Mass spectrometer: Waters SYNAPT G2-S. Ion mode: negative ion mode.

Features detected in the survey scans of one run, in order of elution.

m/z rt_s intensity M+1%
267.122 286 5.0e3 13
345.154 290 1.9e6 14
413.141 290 9.8e4 16
781.284 290 1.5e4 -
481.129 290 8.9e3 17
445.077 290 6.2e3 -
444.071 290 5.6e3 -
429.109 290 4.2e3 -
549.115 290 3.8e3 -
383.169 290 3.7e3 -
465.106 290 3.3e3 -
403.112 290 3.2e3 -
490.076 290 3.2e3 -
494.052 290 2.8e3 -
475.112 290 2.0e3 -
389.090 293 4.7e4 18
329.069 293 4.7e3 -
283.118 298 3.7e3 -
381.137 298 3.3e3 -
338.069 302 1.0e4 -
385.186 302 4.6e3 23
398.126 302 4.5e3 23
513.233 302 3.4e3 25
185.118 302 2.7e3 -
377.085 302 2.1e3 -
179.071 302 2.0e3 -
425.180 306 3.1e4 -
229.017 306 2.1e4 11
493.167 306 5.3e3 -
433.206 306 3.8e3 29
477.102 310 5.4e4 23
243.123 310 2.7e4 13
455.154 310 1.6e4 -
499.084 310 1.6e4 21
265.105 310 1.5e4 12
361.149 310 4.7e3 22
149.060 310 4.1e3 -
263.128 310 2.9e3 -
567.070 310 2.8e3 -
325.092 310 2.3e3 -
396.112 314 2.2e3 -
479.116 318 3.0e3 -
447.222 318 2.2e3 -
342.101 321 1.6e4 -
174.956 321 4.3e3 -
219.064 321 2.0e3 -
383.170 326 9.8e3 -
405.175 326 5.5e3 -
112.986 326 3.3e3 -
273.170 326 2.8e3 -
145.931 326 2.6e3 -
239.903 326 1.9e3 -
248.960 326 1.8e3 -
199.097 330 9.7e3 -
355.102 330 7.0e3 -
221.079 330 6.5e3 -
409.185 330 6.3e3 -
320.152 330 2.1e3 -
274.112 330 1.8e3 -
383.133 334 2.6e3 -
439.160 338 3.9e5 18
473.144 338 9.0e4 23
461.141 338 7.8e4 -
339.108 338 6.4e3 -
377.181 343 4.8e3 18
155.108 343 3.9e3 -
181.085 343 2.0e3 -
383.170 346 2.8e4 -
213.023 346 9.9e3 -
385.186 346 8.2e3 -
451.158 346 3.9e3 -
401.144 346 3.3e3 -
375.165 346 2.5e3 17
409.186 346 2.2e3 -
427.160 350 3.0e4 -
473.238 350 1.4e4 -
347.170 350 1.1e4 -
449.142 350 9.0e3 -
415.157 350 2.0e3 -
198.113 354 3.0e4 -
243.123 354 1.3e4 -
265.106 354 4.7e3 -
199.134 354 4.2e3 -
253.108 354 2.6e3 -
287.149 354 2.5e3 -
541.264 358 2.0e5 26
345.155 358 3.8e4 -
199.098 358 3.0e4 -
609.251 358 2.1e4 28
449.202 358 6.7e3 -
413.142 358 4.9e3 -
461.201 358 3.8e3 -
245.139 358 2.4e3 -
162.023 358 2.2e3 -
387.165 363 3.2e4 19
445.206 363 2.8e4 25
317.124 363 2.4e4 16
297.134 363 1.6e4 -
183.102 363 1.5e4 -
361.149 363 9.7e3 19
363.202 363 7.0e3 -
409.147 363 6.8e3 17
479.228 363 4.4e3 -
269.175 363 2.9e3 -
425.144 363 2.4e3 -
386.116 363 2.0e3 -
429.137 363 2.0e3 -
452.191 366 5.4e5 -
411.201 366 6.7e4 21
201.113 366 2.9e4 -
439.159 366 2.8e4 23
223.096 366 9.6e3 -
411.164 366 8.5e3 25
479.188 366 5.6e3 -
407.191 366 4.0e3 -
475.217 366 3.8e3 31
403.159 366 3.8e3 25
337.092 366 3.5e3 -
285.133 366 2.9e3 -
185.118 366 2.0e3 -
431.191 371 2.8e4 25
389.217 371 2.0e4 -
354.102 371 1.9e4 20
167.108 371 1.2e4 -
385.168 371 1.0e4 -
387.201 371 6.4e3 -
537.233 371 5.8e3 31
179.108 371 3.2e3 -
377.181 371 3.1e3 -
462.176 375 2.5e4 27
527.284 375 8.1e3 -
267.123 375 7.5e3 -
548.305 375 4.0e3 -
293.150 375 2.9e3 -
253.145 375 2.5e3 -
233.080 375 2.3e3 -
245.080 375 2.0e3 -
433.207 378 2.0e5 18
213.113 378 7.2e4 -
431.228 378 5.8e4 21
525.269 378 3.2e4 28
455.189 378 2.7e4 21
235.095 378 1.7e4 -
425.181 378 9.8e3 22
448.160 378 8.2e3 33
165.979 378 6.2e3 -
499.216 378 4.2e3 -
410.127 378 3.3e3 -
593.255 378 2.9e3 -
470.142 378 2.1e3 -
415.160 378 2.0e3 -
285.170 378 2.0e3 -
412.142 378 1.8e3 -
539.248 383 2.3e5 24
352.085 383 1.8e5 15
272.129 383 4.2e4 16
483.259 383 1.5e4 -
319.139 383 1.2e4 -
453.175 383 9.9e3 22
523.253 383 8.7e3 -
339.108 383 3.4e3 -
295.166 383 2.8e3 -
377.217 383 2.4e3 -
255.160 383 2.2e3 -
415.232 383 2.2e3 -
510.235 383 2.1e3 -
395.131 383 2.0e3 -
317.160 387 7.1e5 -
481.243 387 2.0e5 24
341.124 387 5.2e4 15
464.300 387 3.3e4 -
385.147 387 2.8e4 -
183.102 387 1.3e4 -
165.092 387 1.3e4 12
409.111 387 9.5e3 -
549.231 387 9.2e3 -
707.248 387 6.0e3 -
685.269 387 5.1e3 -
455.153 387 4.9e3 -
477.232 387 4.8e3 -
257.139 387 4.7e3 -
427.160 387 4.6e3 -
467.064 387 3.9e3 -
447.221 387 3.7e3 35
295.153 387 3.4e3 -
299.149 387 2.9e3 -
283.165 387 2.6e3 -
359.170 387 2.1e3 -
311.149 387 2.1e3 -
343.139 391 1.1e5 15
175.025 391 3.2e4 7
429.175 391 3.0e4 20
113.024 391 2.7e4 -
167.108 391 1.7e4 -
225.113 391 1.5e4 -
439.159 391 7.3e3 -
477.211 391 6.8e3 -
474.175 391 5.4e3 -
265.144 391 5.1e3 -
463.253 391 5.0e3 -
